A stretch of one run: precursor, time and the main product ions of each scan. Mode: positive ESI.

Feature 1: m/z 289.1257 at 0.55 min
ms2 = [(86.0966,5),(88.1123,6),(100.0759,3),(181.0973,100),(182.1012,4),(222.0441,8),(240.0540,4),(245.0955,34),(250.0390,5),(289.1254,30)]

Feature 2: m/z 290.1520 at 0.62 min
ms2 = [(100.0758,5),(127.0393,4),(129.0910,4),(181.0973,100),(182.1010,13),(222.0441,24),(240.0546,13),(245.0955,29),(246.0984,4),(250.0386,15)]

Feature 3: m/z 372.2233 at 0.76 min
ms2 = [(97.0284,14),(138.0550,10),(145.0287,8),(163.0391,100),(165.1146,10),(166.0499,23),(183.1130,16),(192.0656,16),(229.1185,28),(337.1389,8)]

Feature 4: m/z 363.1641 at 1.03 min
ms2 = [(152.0367,2),(164.0345,13),(165.0381,11),(166.0416,3),(180.0293,3),(181.0329,2),(182.0478,3),(183.0494,4),(201.1131,5),(363.1632,100)]

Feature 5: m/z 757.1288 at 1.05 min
ms2 = [(226.0026,37),(238.0033,30),(240.0178,42),(256.0132,43),(258.0331,25),(266.0016,47),(268.0180,25),(280.0132,100),(298.0227,61),(457.0176,30)]

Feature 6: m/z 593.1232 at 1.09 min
ms2 = [(91.0583,11),(185.0423,77),(203.0530,19),(231.0479,39),(285.0133,7),(299.0655,4),(355.0766,9),(366.0798,32),(382.0752,100),(383.0849,17)]

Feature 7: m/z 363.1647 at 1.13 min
ms2 = [(152.0346,4),(164.0345,21),(165.0382,19),(166.0417,5),(180.0298,6),(181.0330,5),(182.0482,6),(183.0494,6),(201.1101,6),(363.1632,100)]

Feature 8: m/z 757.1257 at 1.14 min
ms2 = [(226.0022,32),(240.0184,35),(256.0131,40),(258.0291,22),(265.9977,46),(280.0127,100),(298.0232,55),(359.0284,25),(401.0295,23),(457.0191,44)]

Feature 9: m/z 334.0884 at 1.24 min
ms2 = [(85.0297,3),(86.0975,3),(137.0248,2),(155.0341,24),(157.0876,2),(172.0382,3),(174.0925,2),(271.0835,2),(282.3051,2),(334.0896,100)]

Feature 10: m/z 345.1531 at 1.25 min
ms2 = [(86.0973,6),(164.0359,5),(166.0518,3),(168.0315,7),(170.0284,3),(185.0817,7),(203.0557,3),(242.0519,7),(301.1257,10),(345.1535,100)]

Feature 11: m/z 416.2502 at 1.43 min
ms2 = [(84.0816,5),(86.0972,5),(89.0607,12),(103.0755,22),(133.0871,9),(147.0781,4),(166.0504,28),(209.1386,100),(210.1456,10),(245.1357,5)]

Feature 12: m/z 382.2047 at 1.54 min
ms2 = [(125.0978,33),(164.1092,18),(167.1092,25),(185.0421,43),(185.1177,100),(207.1496,76),(221.0463,20),(235.1480,21),(323.0875,75),(338.0922,18)]

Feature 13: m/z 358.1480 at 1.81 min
ms2 = [(86.0966,4),(152.0344,10),(163.0391,12),(164.0426,4),(165.0444,5),(181.0368,14),(194.0449,4),(196.0946,100),(197.0981,10),(358.1482,28)]

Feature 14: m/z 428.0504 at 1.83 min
ms2 = [(86.0966,18),(222.0077,20),(224.0234,20),(240.0182,100),(258.0286,25),(264.0179,16),(280.0128,35),(298.0231,41),(322.0235,42),(340.0347,26)]

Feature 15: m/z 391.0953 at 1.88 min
ms2 = [(145.0285,6),(149.0236,21),(166.0502,13),(177.0549,16),(194.0451,100),(195.0486,12),(199.0368,9),(212.0558,26),(215.0529,8),(231.0117,3)]

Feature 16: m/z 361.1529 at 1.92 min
ms2 = [(85.0286,4),(86.0967,4),(158.1180,7),(164.0346,100),(165.0381,11),(182.0452,23),(183.0487,3),(301.1253,4)]

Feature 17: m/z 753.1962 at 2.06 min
ms2 = [(185.0423,11),(218.0426,8),(231.0481,5),(380.0959,100),(381.0997,17),(396.0905,6)]

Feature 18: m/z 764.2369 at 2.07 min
ms2 = [(138.0551,3),(166.0501,85),(167.0536,8),(194.0450,100),(195.0486,11),(212.0556,67),(213.0590,7)]

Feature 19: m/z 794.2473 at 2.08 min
ms2 = [(166.0501,16),(181.0372,11),(194.0451,18),(196.0607,60),(197.0641,6),(212.0556,11),(224.0557,100),(225.0594,14),(242.0662,52),(243.0694,6)]

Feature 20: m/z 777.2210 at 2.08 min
ms2 = [(166.0502,88),(167.0537,8),(181.0372,11),(194.0451,100),(195.0486,11),(196.0608,62),(212.0557,40),(224.0558,96),(225.0594,12),(242.0662,23)]

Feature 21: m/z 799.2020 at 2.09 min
ms2 = [(185.0424,81),(186.0459,6),(191.0555,13),(203.0529,17),(218.0426,3),(231.0479,45),(232.0512,4),(396.0907,15),(426.1014,100),(427.1047,20)]

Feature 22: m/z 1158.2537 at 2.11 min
ms2 = [(240.0182,51),(254.0342,50),(262.0027,38),(270.0285,57),(280.0126,56),(294.0280,100),(312.0389,57),(429.0626,41),(485.0515,61),(605.0953,46)]

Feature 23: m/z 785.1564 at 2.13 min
ms2 = [(177.0550,100),(240.0182,22),(254.0342,21),(270.0290,18),(272.0435,15),(280.0127,23),(282.0293,16),(294.0287,31),(312.0388,19),(485.0513,22)]

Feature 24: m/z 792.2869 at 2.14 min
ms2 = [(166.0500,6),(194.0451,11),(196.0608,28),(212.0590,5),(224.0558,45),(242.0662,26),(306.1058,40),(307.1091,7),(419.1906,100),(420.1939,23)]

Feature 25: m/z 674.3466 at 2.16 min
ms2 = [(147.0768,24),(169.1359,18),(208.0973,72),(227.1027,26),(244.1297,100),(326.1769,16),(333.1498,20),(349.1283,55),(432.2210,17),(561.2697,22)]

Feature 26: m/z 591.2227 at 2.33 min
ms2 = [(85.0285,7),(232.0706,11),(267.1204,100),(268.1238,17),(299.0559,7),(351.1056,7),(365.1215,6),(429.1740,65),(430.1773,15),(591.2164,48)]

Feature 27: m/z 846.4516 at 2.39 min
ms2 = [(230.1141,100),(293.1495,44),(321.1449,51),(323.1606,29),(351.1551,45),(369.1666,24),(434.2278,31),(464.2407,33),(533.2990,30),(563.3080,34)]

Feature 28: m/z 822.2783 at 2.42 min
ms2 = [(153.0548,7),(166.0502,33),(181.0372,13),(194.0451,11),(196.0607,100),(197.0641,10),(224.0557,39),(225.0623,12),(226.0713,7),(256.0817,25)]

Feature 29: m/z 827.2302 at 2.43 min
ms2 = [(113.0211,20),(157.0475,19),(169.0474,25),(185.0423,36),(231.0478,30),(246.0375,27),(379.0879,40),(409.0985,100),(410.1034,32),(440.1171,29)]

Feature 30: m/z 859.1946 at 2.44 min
ms2 = [(84.9599,37),(98.9755,28),(219.0181,100),(237.0286,94),(247.0128,80),(265.0232,68),(268.0130,29),(294.0282,35),(304.0123,30),(441.0586,62)]

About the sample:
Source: Zea mays
Instrument: Q-Exactive
Study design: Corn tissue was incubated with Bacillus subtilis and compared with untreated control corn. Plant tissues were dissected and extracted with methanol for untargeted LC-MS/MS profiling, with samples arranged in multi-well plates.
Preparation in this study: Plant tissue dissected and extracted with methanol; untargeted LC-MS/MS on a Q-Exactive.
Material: corn plant tissue
Treatment: untreated control
Extract: methanol
Data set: Corn-Bacillus Interaction V
